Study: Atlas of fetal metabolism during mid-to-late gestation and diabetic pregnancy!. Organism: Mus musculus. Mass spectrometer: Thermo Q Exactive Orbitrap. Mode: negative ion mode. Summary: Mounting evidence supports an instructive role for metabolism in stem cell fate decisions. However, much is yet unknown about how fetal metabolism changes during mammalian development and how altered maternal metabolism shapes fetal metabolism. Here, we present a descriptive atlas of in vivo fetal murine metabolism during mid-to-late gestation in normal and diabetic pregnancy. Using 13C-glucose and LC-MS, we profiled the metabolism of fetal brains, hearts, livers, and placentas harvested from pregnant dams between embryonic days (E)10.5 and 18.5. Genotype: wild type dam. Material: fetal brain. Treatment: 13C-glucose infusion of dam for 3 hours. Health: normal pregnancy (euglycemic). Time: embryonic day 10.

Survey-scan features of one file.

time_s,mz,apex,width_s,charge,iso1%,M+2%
381,135.029,6.5e6,45,1,8,1
381,94.979,2.1e6,291,-,-,-
381,173.092,1.3e6,19,1,6,-
384,116.034,1.2e6,19,1,4,-
384,236.077,3.3e5,22,1,9,-
384,372.114,3.0e5,19,1,18,-
387,287.051,1.4e6,23,1,13,3
387,163.024,7.0e5,26,1,6,-
394,96.968,2.1e6,10,-,-,-
394,245.043,1.1e6,35,-,-,-
397,98.965,2.0e6,10,-,-,-
397,318.001,4.5e5,13,-,-,-
397,316.003,4.4e5,16,-,-,-
397,270.945,3.0e5,16,-,-,-
397,272.943,2.8e5,16,-,-,-
400,272.054,1.5e6,23,1,9,34
400,167.020,1.4e6,19,1,6,-
400,197.807,1.2e6,13,-,-,-
400,195.810,9.7e5,16,-,-,-
400,252.883,6.8e5,16,-,-,-
400,254.881,6.5e5,16,-,-,-
400,80.915,6.1e5,16,-,-,-
400,199.804,6.1e5,13,-,-,-
400,78.917,5.2e5,16,-,-,-
400,305.044,3.7e5,23,1,11,-
404,208.934,5.9e6,29,-,-,-
404,210.931,2.3e6,29,-,-,-
404,286.911,9.4e5,25,-,-,-
404,209.933,5.4e5,29,-,-,-
404,288.908,4.5e5,16,-,-,-
404,179.055,3.0e5,35,-,-,-
404,130.956,2.9e5,13,-,-,-
407,96.968,2.6e7,13,-,-,-
407,217.047,2.6e6,25,1,11,32
407,165.039,9.5e5,32,1,6,-
407,223.068,3.6e5,25,-,-,-
407,136.876,3.1e5,19,-,-,-
407,285.045,3.0e5,19,-,-,-
407,138.874,3.0e5,19,-,-,-
410,246.056,1.6e6,25,1,7,42
410,330.918,1.4e6,22,1,24,41
410,92.927,1.3e6,22,-,-,-
410,94.924,1.0e6,22,-,-,-
410,130.888,1.0e6,16,1,12,36
410,312.908,1.0e6,22,1,25,42
410,128.891,8.7e5,16,1,11,-
410,329.922,3.5e5,22,-,-,-
410,144.868,2.8e5,16,-,-,-
413,252.941,5.6e5,19,-,-,-
413,169.097,4.2e5,22,-,-,-
413,198.953,3.8e5,19,-,-,-
413,72.942,3.7e5,16,-,-,-
413,96.993,3.0e5,22,-,-,-
413,96.979,2.9e5,19,-,-,-
416,118.050,4.1e7,12,1,4,1
416,96.968,3.0e7,19,1,1,37
416,157.035,5.8e6,16,1,4,-
416,154.026,1.1e6,12,-,-,-
416,308.098,8.2e5,19,1,17,-
416,193.012,7.5e5,19,-,-,-
416,288.120,5.0e5,16,1,13,-
416,160.841,4.7e5,25,-,-,-
416,162.838,4.4e5,25,-,-,-
416,280.103,4.0e5,19,1,26,14
416,156.023,3.9e5,12,-,-,-
416,176.008,3.4e5,16,-,-,-
416,134.893,3.4e5,12,-,-,-
416,74.023,3.2e5,12,-,-,-
416,72.008,3.2e5,12,-,-,-
419,275.053,2.2e6,19,1,10,31
419,299.024,1.5e6,15,1,5,-
419,133.051,7.3e5,25,-,-,-
419,381.071,7.0e5,22,1,14,-
419,298.028,3.8e5,15,-,-,-
419,229.048,3.1e5,16,-,-,-
423,195.050,3.7e7,19,1,7,1
423,215.032,4.3e6,25,1,23,33
423,221.052,1.7e6,22,-,-,-
423,223.049,5.6e5,22,-,-,-
423,218.042,3.9e5,25,-,-,-
426,292.072,2.9e6,16,1,8,34
426,115.002,1.5e6,25,1,4,-
426,242.079,9.5e5,19,1,7,-
426,226.011,4.8e5,47,1,8,32
429,190.031,3.9e5,22,2,12,-
432,318.095,5.1e6,19,1,10,2
432,226.996,4.7e6,34,1,6,33
432,171.005,2.8e6,19,1,3,13
432,88.039,2.5e6,9,-,-,-
432,197.807,1.6e6,12,-,-,-
432,195.810,1.3e6,12,-,-,-
432,381.109,9.9e5,18,1,11,-
432,199.804,7.9e5,12,-,-,-
432,256.095,4.4e5,19,-,-,-
432,205.034,3.9e5,22,1,16,16
432,197.021,3.6e5,19,-,-,-
435,130.050,3.8e5,25,1,8,-
435,79.955,2.9e5,9,-,-,-
438,91.049,5.5e5,22,-,-,-
438,208.985,4.3e5,57,-,-,-
